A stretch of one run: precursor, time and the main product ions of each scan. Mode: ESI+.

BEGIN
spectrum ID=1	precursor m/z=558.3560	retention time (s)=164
peak_mz	intensity [%]
360.1942	100
263.1419	70
361.1976	15
264.1454	10
171.1525	5
199.1445	4
195.1133	4
166.0889	4
217.1303	3
327.2139	2
326.2050	2
70.0678	2
END

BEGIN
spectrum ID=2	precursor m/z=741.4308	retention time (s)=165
peak_mz	intensity [%]
230.1165	100
512.2839	60
365.2198	55
337.2259	43
217.1335	41
155.0824	31
183.1526	28
513.2913	26
484.2910	25
240.1718	25
231.1220	23
211.1435	18
485.2988	16
594.3281	14
399.2053	13
366.2179	13
224.1465	10
245.1299	10
END

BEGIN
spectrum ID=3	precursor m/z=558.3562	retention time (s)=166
peak_mz	intensity [%]
360.1934	100
263.1410	92
361.1964	20
264.1422	15
171.1487	6
199.1474	5
217.1388	3
195.1165	3
213.1164	2
197.1305	2
167.1179	2
70.0653	2
END

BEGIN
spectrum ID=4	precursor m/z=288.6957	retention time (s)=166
peak_mz	intensity [%]
110.0729	100
223.1588	91
178.1337	60
224.1601	23
70.0678	23
206.1300	22
95.0579	21
86.0996	18
251.1555	17
179.1437	14
123.1135	11
146.0590	10
213.1023	10
286.2111	10
111.0709	9
155.0914	9
181.1112	9
159.0695	8
END

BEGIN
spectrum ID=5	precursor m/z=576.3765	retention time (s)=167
peak_mz	intensity [%]
223.1563	100
251.1503	98
211.1460	92
183.1483	53
326.2102	45
110.0742	28
229.1617	24
184.1498	20
178.1319	18
217.1276	11
70.0624	10
324.2257	10
173.0876	10
250.1276	9
278.1065	9
425.1718	9
138.0804	8
315.1826	8
END

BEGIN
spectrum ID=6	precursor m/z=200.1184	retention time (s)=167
peak_mz	intensity [%]
184.0799	100
185.0873	28
172.0744	26
146.0590	23
159.0714	18
168.0763	18
173.0833	15
120.0425	14
130.0659	14
158.0596	14
162.0529	13
154.0642	12
105.0338	10
198.1161	10
170.0570	9
169.0882	8
176.0898	8
160.0745	8
END

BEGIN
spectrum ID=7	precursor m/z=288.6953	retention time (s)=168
peak_mz	intensity [%]
110.0745	100
178.1349	93
223.1593	91
251.1503	56
161.1098	23
116.0712	18
206.1307	17
70.0696	15
95.0599	13
111.0781	13
234.1223	12
263.0936	12
92.0516	10
240.1388	10
120.0844	10
163.0920	10
221.1414	9
202.1067	9
END

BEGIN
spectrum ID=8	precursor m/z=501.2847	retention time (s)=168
peak_mz	intensity [%]
230.1136	100
229.1018	58
233.1263	37
183.1522	35
337.2214	33
136.0751	31
156.0773	23
155.0871	23
231.1127	22
184.0779	20
365.2388	18
252.1442	17
245.1302	16
138.1204	15
204.1270	15
284.1338	14
213.0942	13
326.1624	13
END

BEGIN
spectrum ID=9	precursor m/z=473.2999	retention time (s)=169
peak_mz	intensity [%]
229.1552	100
217.1363	53
230.1602	24
245.1307	20
247.0517	18
120.0827	15
318.2225	10
170.0654	9
425.1587	8
140.0748	8
190.0452	8
227.1723	8
266.1147	7
332.2011	7
181.0940	7
376.2197	7
211.0835	7
310.1560	7
END

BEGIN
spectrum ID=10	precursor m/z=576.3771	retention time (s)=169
peak_mz	intensity [%]
211.1454	100
223.1553	81
251.1518	59
326.2136	52
183.1520	51
229.1560	25
178.1338	24
110.0769	20
461.2844	13
185.1582	10
212.1488	9
233.1675	9
376.2108	9
252.1618	8
297.2276	8
138.0605	8
207.1432	8
247.1126	8
END

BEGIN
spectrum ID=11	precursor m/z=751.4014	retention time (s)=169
peak_mz	intensity [%]
489.2357	100
263.1400	79
261.1246	68
326.1734	46
233.1294	42
169.1357	32
197.1306	30
490.2355	27
461.2425	24
262.1330	22
166.0929	21
314.1877	20
462.2466	20
327.1761	20
588.2823	19
213.1210	17
374.1676	16
361.1907	14
END

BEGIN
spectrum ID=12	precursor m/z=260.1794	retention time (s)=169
peak_mz	intensity [%]
159.0633	100
175.0652	85
146.0590	57
172.0745	40
158.0644	34
256.1002	32
202.1066	31
186.1030	29
189.0798	29
212.0522	26
246.1417	24
129.0678	22
200.1157	17
END

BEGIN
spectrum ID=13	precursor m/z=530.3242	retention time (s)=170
peak_mz	intensity [%]
229.1576	100
155.0824	33
127.0877	20
230.1573	11
120.0839	7
383.2298	7
284.1390	6
274.1576	6
286.1772	5
302.1505	5
217.1374	5
183.1485	5
245.1309	3
70.0665	3
128.0911	2
371.2131	2
156.0869	2
END

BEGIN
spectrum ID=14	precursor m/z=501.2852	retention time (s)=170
peak_mz	intensity [%]
230.1157	100
337.2274	34
213.0865	31
155.0825	25
183.1471	22
217.1349	21
233.1308	21
136.0763	21
229.1027	18
70.0676	18
240.1693	17
120.0834	15
329.1831	14
184.0794	12
252.1404	12
408.1834	12
245.1297	10
365.2232	9
END

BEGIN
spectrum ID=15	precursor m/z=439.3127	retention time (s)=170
peak_mz	intensity [%]
326.2117	100
229.1557	95
183.1479	57
211.1466	28
217.1326	27
226.1546	26
327.2066	25
86.0966	22
230.1599	20
70.0653	17
213.1186	16
129.1017	16
116.0721	13
227.1558	13
374.2268	12
184.1403	11
307.0325	11
388.8047	10
END

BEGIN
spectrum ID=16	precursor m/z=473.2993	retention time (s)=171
peak_mz	intensity [%]
229.1583	100
217.1346	21
247.0555	14
263.1434	13
213.1306	12
245.1294	11
183.1500	11
284.1126	10
230.1558	9
177.9856	8
211.1396	7
150.0532	7
283.1358	6
294.1701	6
332.1760	6
341.1341	6
98.0599	6
151.0856	6
END

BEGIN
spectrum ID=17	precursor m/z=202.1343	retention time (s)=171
peak_mz	intensity [%]
159.0693	100
160.0723	19
130.0699	10
146.0592	8
175.0641	8
131.0815	7
158.0585	7
120.0566	6
END

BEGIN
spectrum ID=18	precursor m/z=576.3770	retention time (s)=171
peak_mz	intensity [%]
251.1529	100
211.1457	91
223.1576	75
183.1521	41
326.2147	39
110.0736	31
212.1447	28
178.1324	24
229.1559	21
324.2366	20
269.1558	18
224.1548	16
98.0599	13
341.6522	13
253.1445	12
279.0963	12
184.1520	12
245.1268	12
END

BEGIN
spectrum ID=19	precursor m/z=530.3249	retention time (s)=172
peak_mz	intensity [%]
229.1574	100
155.0820	26
127.0891	20
230.1590	11
284.1428	7
183.1508	4
274.1589	4
70.0670	4
217.1339	3
302.1540	3
376.2244	3
120.0817	3
245.1304	3
156.0867	2
END

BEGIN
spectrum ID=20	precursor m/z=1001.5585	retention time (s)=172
peak_mz	intensity [%]
337.2234	100
365.2202	65
230.1162	49
594.3237	40
252.1378	35
261.1227	24
183.1537	20
366.2232	19
772.4030	19
233.1279	18
155.0833	17
229.1558	17
245.1266	15
338.2217	15
505.2496	15
595.3358	14
343.1870	13
217.1355	12
END

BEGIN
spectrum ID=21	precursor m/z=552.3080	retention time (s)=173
peak_mz	intensity [%]
439.1916	100
229.1549	55
324.1281	24
440.1987	22
155.0822	17
337.2247	17
296.1498	17
216.0996	15
342.1601	15
217.1333	13
166.0909	12
324.2355	12
365.2186	12
227.1051	11
438.2026	11
532.0978	11
211.1454	11
248.1257	11
END

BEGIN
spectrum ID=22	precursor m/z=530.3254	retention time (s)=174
peak_mz	intensity [%]
229.1579	100
155.0838	31
127.0894	21
230.1591	13
284.1418	8
70.0668	6
302.1507	5
120.0831	4
217.1354	4
183.1512	3
274.1557	3
245.1311	3
376.2230	2
END

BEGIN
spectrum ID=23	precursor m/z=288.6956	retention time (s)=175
peak_mz	intensity [%]
110.0727	100
223.1536	78
178.1365	74
116.0702	30
251.1549	23
111.0753	21
86.0972	19
70.0666	17
166.0578	13
206.1363	10
224.1632	9
179.1295	9
84.0815	8
83.0611	7
170.0901	7
120.0423	7
252.1575	7
273.1433	7
END

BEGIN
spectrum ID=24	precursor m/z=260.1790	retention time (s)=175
peak_mz	intensity [%]
175.0646	100
159.0677	25
188.0652	22
186.0908	19
168.0927	13
147.0607	11
162.0495	10
242.1514	10
243.1505	10
195.1664	10
130.0615	9
148.0840	9
258.1440	8
160.0677	8
172.0778	8
174.0893	5
END

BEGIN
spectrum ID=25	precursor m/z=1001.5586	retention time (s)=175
peak_mz	intensity [%]
337.2294	100
365.2236	77
594.3281	62
230.1135	40
595.3256	30
183.1510	29
252.1355	23
338.2239	20
477.2340	20
268.1686	19
609.3599	18
76.8727	16
261.1174	16
229.1731	14
390.1747	14
476.2543	14
126.0586	13
200.1035	13
END

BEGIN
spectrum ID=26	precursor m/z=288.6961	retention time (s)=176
peak_mz	intensity [%]
110.0743	100
178.1346	50
223.1567	37
70.0678	23
251.1520	18
116.0691	18
181.1111	9
224.1601	9
229.1702	8
179.1351	7
81.0750	7
287.1772	7
167.1521	7
159.0695	6
175.0638	6
166.0620	5
183.0635	5
107.0618	5
END

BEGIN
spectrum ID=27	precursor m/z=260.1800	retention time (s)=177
peak_mz	intensity [%]
175.0641	100
176.0736	51
200.1037	51
158.0662	44
184.0825	32
174.0448	29
159.0766	28
147.0726	27
172.0710	25
258.1875	25
185.0870	24
186.0784	22
196.0491	22
115.0603	21
163.0654	21
206.0895	21
212.1078	19
177.0681	18
END

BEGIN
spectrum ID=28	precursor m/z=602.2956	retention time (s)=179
peak_mz	intensity [%]
217.1356	100
245.1302	40
340.1299	25
263.1457	23
70.0698	15
218.1405	14
201.1052	11
120.0819	11
215.0847	9
415.2028	9
243.0778	8
312.1388	8
247.1324	8
212.0799	7
229.1458	7
238.1476	7
338.6891	7
204.1451	7
END

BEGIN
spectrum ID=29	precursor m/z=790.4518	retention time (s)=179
peak_mz	intensity [%]
383.2309	100
229.1552	46
286.1795	37
384.2343	26
261.1277	19
530.2970	15
217.1347	14
233.1326	11
408.1917	11
120.0826	8
245.1338	8
505.2556	8
337.2260	7
70.0659	6
121.0851	5
270.1418	5
287.1714	5
562.2648	5
END

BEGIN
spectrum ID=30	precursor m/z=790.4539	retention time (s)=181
peak_mz	intensity [%]
383.2284	100
229.1568	40
233.1310	25
286.1757	22
261.1254	22
136.0763	19
384.2341	18
230.1593	15
155.0819	13
530.3020	12
408.1870	11
390.1837	7
217.1338	7
183.1491	6
337.2234	5
505.2392	5
562.2784	5
531.2922	4
END

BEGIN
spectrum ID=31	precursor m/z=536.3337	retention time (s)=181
peak_mz	intensity [%]
229.1570	100
326.2126	28
228.1623	12
184.1081	10
244.1352	10
220.1373	10
214.0892	10
257.0286	9
122.0547	9
166.1233	9
263.0723	9
183.1193	8
282.1275	8
424.6715	8
86.0971	8
158.0819	8
211.1146	8
259.1425	8
END

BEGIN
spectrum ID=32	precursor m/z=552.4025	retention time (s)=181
peak_mz	intensity [%]
229.1560	100
211.1457	45
183.1521	31
230.1552	15
86.0971	15
70.0676	13
342.2428	13
326.2042	13
231.1421	9
324.2301	8
244.1285	8
228.1167	7
396.1775	7
548.5115	7
421.2764	7
220.1278	7
325.2413	6
136.0826	6
END

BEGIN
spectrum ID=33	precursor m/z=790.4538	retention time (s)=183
peak_mz	intensity [%]
383.2292	100
229.1562	48
286.1778	29
261.1234	22
233.1286	14
530.2943	14
384.2304	11
505.2431	10
390.1780	9
155.0816	8
136.0766	7
230.1557	7
217.1357	7
245.1284	6
408.1873	5
120.0782	5
563.2643	5
287.1804	4
END

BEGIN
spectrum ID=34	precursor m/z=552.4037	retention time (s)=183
peak_mz	intensity [%]
229.1568	100
211.1454	57
183.1521	37
230.1583	12
212.1504	7
86.0971	7
324.2283	6
320.1689	5
342.2330	5
344.1348	4
199.0138	4
255.1722	3
430.1927	3
367.1935	3
214.0892	3
248.1450	3
256.1607	3
439.2979	3
END

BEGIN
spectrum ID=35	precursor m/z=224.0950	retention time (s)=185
peak_mz	intensity [%]
179.0626	100
207.0566	43
180.0638	27
152.0517	13
181.0761	12
208.0606	10
197.0729	7
153.0457	6
198.0708	5
171.0597	3
196.0858	3
170.0614	2
END

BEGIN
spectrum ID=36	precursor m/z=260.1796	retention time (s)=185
peak_mz	intensity [%]
175.0625	100
159.0701	71
188.0711	37
146.0586	31
172.0777	27
176.0675	27
147.0695	14
162.0595	13
242.1528	13
170.0649	12
179.0494	12
184.1167	12
148.0683	11
200.1135	10
258.1436	10
204.1275	10
120.0631	10
160.0797	9
END

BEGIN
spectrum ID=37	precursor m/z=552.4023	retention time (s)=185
peak_mz	intensity [%]
229.1577	100
211.1464	41
183.1514	40
230.1584	16
324.2300	11
231.1673	9
212.1595	7
86.0980	6
342.2418	6
244.1252	6
184.1426	5
99.0973	4
346.4034	4
148.0760	4
201.0782	4
235.1175	4
439.2795	4
195.1395	4
END

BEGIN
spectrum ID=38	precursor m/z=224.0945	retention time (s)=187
peak_mz	intensity [%]
179.0615	100
207.0572	43
152.0504	18
208.0587	14
170.0649	13
180.0609	13
197.0675	10
181.0737	5
125.0372	3
178.0614	3
196.0844	3
154.0688	3
147.0617	3
120.0491	2
128.0455	2
130.0395	2
222.1942	2
171.0638	2
END

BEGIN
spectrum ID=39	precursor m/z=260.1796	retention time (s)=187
peak_mz	intensity [%]
159.0693	100
175.0670	98
186.0912	41
188.0700	41
162.0547	33
172.0730	32
176.0719	27
147.0681	21
185.0779	20
160.0746	17
199.0887	16
152.0973	16
171.0638	14
204.1720	14
207.1151	13
242.1573	13
144.0398	12
163.0732	11
END

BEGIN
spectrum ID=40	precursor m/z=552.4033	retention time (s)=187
peak_mz	intensity [%]
229.1551	100
211.1467	39
183.1504	30
184.1523	16
505.2279	6
324.2271	5
116.0714	5
342.2348	5
418.7682	5
154.1558	5
380.1796	5
173.0955	5
262.1117	4
336.1127	4
185.1299	4
98.0974	4
198.0708	4
248.1651	4
END

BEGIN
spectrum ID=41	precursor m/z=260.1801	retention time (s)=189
peak_mz	intensity [%]
175.0642	100
159.0691	42
186.0924	20
176.0695	14
146.0598	11
147.0663	11
162.0522	10
258.1447	10
188.0723	9
160.0739	8
172.0767	8
184.0734	8
202.0917	8
158.0615	6
117.0581	4
133.0586	4
244.0654	3
242.1672	3
END

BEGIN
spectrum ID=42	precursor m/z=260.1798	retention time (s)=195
peak_mz	intensity [%]
175.0655	100
159.0703	59
172.0723	22
186.0917	20
188.0737	18
162.0542	15
160.0701	12
158.0617	11
190.0802	10
98.0597	10
93.0571	9
118.0673	8
147.0686	7
146.0628	7
184.0738	7
176.0727	5
174.0591	5
171.0725	5
END

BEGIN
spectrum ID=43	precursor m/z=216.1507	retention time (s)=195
peak_mz	intensity [%]
159.0679	100
172.0758	20
160.0758	11
120.0494	6
146.0666	5
174.0868	5
184.0738	5
173.0875	5
158.0581	5
186.1116	4
END

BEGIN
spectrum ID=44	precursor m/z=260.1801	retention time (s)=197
peak_mz	intensity [%]
175.0642	100
159.0676	63
162.0582	34
146.0589	31
172.0727	19
186.0832	17
188.0690	15
147.0692	15
158.0625	14
173.0792	13
160.0726	13
176.0625	11
144.0449	11
199.0952	10
180.0833	7
133.0516	7
189.0778	7
178.0789	6
END

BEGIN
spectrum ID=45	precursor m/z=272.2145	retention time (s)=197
peak_mz	intensity [%]
270.1866	100
159.0683	89
172.0756	80
184.0758	45
175.0722	26
160.0759	25
188.0645	21
173.0870	20
202.1104	20
224.9681	18
146.0590	17
187.1042	17
176.0772	16
168.0846	14
186.0548	14
256.1716	11
END

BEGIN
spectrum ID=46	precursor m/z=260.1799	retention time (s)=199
peak_mz	intensity [%]
175.0628	100
159.0700	83
186.0925	27
188.0721	24
147.0679	23
146.0607	21
172.0766	14
158.0635	12
176.0677	10
189.0751	10
148.0727	8
242.1477	8
133.0588	8
184.0823	8
258.1575	7
154.0690	6
134.0606	5
158.2023	5
END

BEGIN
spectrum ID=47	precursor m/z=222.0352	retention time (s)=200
peak_mz	intensity [%]
179.0623	100
207.0568	35
176.0197	17
170.0568	10
171.0529	9
198.0710	7
104.0496	6
149.0006	6
214.0802	5
197.0772	5
180.0631	5
152.0582	5
165.0982	4
102.0311	4
177.1782	4
204.0084	4
166.1235	3
END

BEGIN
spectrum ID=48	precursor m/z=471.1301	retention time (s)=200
peak_mz	intensity [%]
247.0491	100
248.0573	12
293.1426	11
182.0385	9
276.1644	8
279.0423	8
318.0402	7
390.2125	7
115.0534	7
146.0588	7
202.0739	6
394.1254	6
400.7328	6
245.1732	6
347.1397	6
244.1355	5
207.0695	5
247.1463	5
END

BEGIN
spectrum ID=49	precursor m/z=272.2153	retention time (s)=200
peak_mz	intensity [%]
159.0701	100
270.1871	58
185.0844	36
184.0791	26
158.0581	26
161.0742	15
179.0662	13
188.0643	12
172.0866	12
160.0677	11
176.0770	11
101.0292	11
147.0697	11
170.0651	9
162.0738	9
237.0275	8
186.0506	7
187.0953	7
END

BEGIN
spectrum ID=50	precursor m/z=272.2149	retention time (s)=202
peak_mz	intensity [%]
159.0700	100
270.1841	76
172.0771	61
184.0750	32
185.0835	30
173.0812	17
186.0915	14
228.1275	12
169.0936	12
175.0632	11
208.0700	11
199.0945	11
146.0662	11
234.9902	10
176.0597	10
201.1141	9
174.0526	9
132.0531	9
END

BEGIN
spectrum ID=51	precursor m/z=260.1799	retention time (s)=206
peak_mz	intensity [%]
175.0647	100
159.0697	38
188.0726	25
172.0773	25
146.0638	18
162.0551	17
176.0686	15
147.0712	14
158.0600	14
186.0892	12
189.0767	11
160.0719	6
258.1611	5
174.0610	5
187.0998	3
163.0594	3
184.0737	3
222.1280	3
END

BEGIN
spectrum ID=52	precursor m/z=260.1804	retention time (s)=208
peak_mz	intensity [%]
175.0639	100
159.0689	72
147.0690	29
186.0879	20
188.0692	15
146.0615	15
162.0585	14
160.0675	13
172.0797	12
198.0949	11
184.0821	9
176.0643	9
189.0760	8
258.1547	8
158.0602	8
200.1095	7
215.1257	7
242.1552	5
END

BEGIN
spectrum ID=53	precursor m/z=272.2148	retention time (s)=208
peak_mz	intensity [%]
270.1830	100
159.0735	86
184.0762	57
172.0778	52
188.0728	38
185.0827	32
173.0813	29
146.0664	14
245.1621	14
143.0700	14
207.0510	14
130.0686	12
140.0518	12
168.0760	12
186.0868	12
144.0857	12
162.0736	12
103.0313	11
END

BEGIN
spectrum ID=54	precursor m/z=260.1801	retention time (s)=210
peak_mz	intensity [%]
175.0621	100
159.0701	79
147.0703	33
162.0565	19
188.0699	19
186.0919	18
176.0699	12
158.0619	12
144.0475	10
160.0781	9
172.0790	8
200.1054	8
146.0619	8
198.0978	6
184.0724	6
174.0594	6
161.0448	6
258.1711	5
END

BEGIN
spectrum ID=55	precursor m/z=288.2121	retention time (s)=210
peak_mz	intensity [%]
159.0700	100
270.1877	89
286.1846	76
271.1918	43
198.0943	34
172.0741	34
186.0957	27
184.0814	26
240.1384	20
147.0695	20
160.0746	18
188.0728	18
183.0631	17
130.0583	14
163.0569	12
241.1369	12
95.0845	12
173.0743	12
END

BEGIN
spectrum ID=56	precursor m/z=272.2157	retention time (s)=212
peak_mz	intensity [%]
159.0693	100
270.1877	68
172.0720	33
185.0862	29
184.0793	20
160.0716	14
173.0841	9
145.0974	8
199.0947	8
156.1406	7
183.0631	7
198.0905	7
158.0618	7
168.0842	7
175.0971	7
265.1128	6
228.1296	6
169.0855	5
END

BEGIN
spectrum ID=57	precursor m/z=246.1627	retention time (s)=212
peak_mz	intensity [%]
244.1685	100
159.0700	46
186.0533	27
187.0515	17
160.0740	16
174.0528	11
188.0783	10
200.0582	10
175.0612	7
176.0712	7
110.0766	7
146.0587	7
172.0763	7
158.0659	7
173.0741	7
185.0815	6
184.0735	6
202.0918	6
END

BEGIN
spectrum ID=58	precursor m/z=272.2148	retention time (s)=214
peak_mz	intensity [%]
270.1850	100
172.0780	83
159.0687	81
184.0773	51
185.0841	47
186.0908	32
175.0635	29
198.0906	24
173.0835	22
158.0620	18
168.0840	17
161.0691	10
120.0423	9
77.0404	9
160.0676	8
178.0531	8
202.1101	8
226.1068	7
END

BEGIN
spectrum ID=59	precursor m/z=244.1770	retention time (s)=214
peak_mz	intensity [%]
159.0702	100
172.0762	48
184.0793	29
175.0609	18
192.0623	15
242.1597	15
95.0597	14
183.0719	14
185.0868	13
188.0730	13
160.0643	12
156.0770	10
162.0575	10
158.0618	9
218.1560	9
146.0665	9
104.0561	8
186.0762	8
END

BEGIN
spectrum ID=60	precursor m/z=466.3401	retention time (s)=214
peak_mz	intensity [%]
337.2511	100
412.2796	86
213.1655	49
319.2411	49
199.1450	40
185.1366	39
157.1059	37
227.1726	26
158.0804	25
159.1152	23
211.1558	22
243.1703	18
209.1327	16
270.1912	16
255.2065	14
145.0996	14
207.1704	13
241.1967	13
END

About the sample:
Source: Pseudomonas aeruginosa
Instrument: microTOF LC
Study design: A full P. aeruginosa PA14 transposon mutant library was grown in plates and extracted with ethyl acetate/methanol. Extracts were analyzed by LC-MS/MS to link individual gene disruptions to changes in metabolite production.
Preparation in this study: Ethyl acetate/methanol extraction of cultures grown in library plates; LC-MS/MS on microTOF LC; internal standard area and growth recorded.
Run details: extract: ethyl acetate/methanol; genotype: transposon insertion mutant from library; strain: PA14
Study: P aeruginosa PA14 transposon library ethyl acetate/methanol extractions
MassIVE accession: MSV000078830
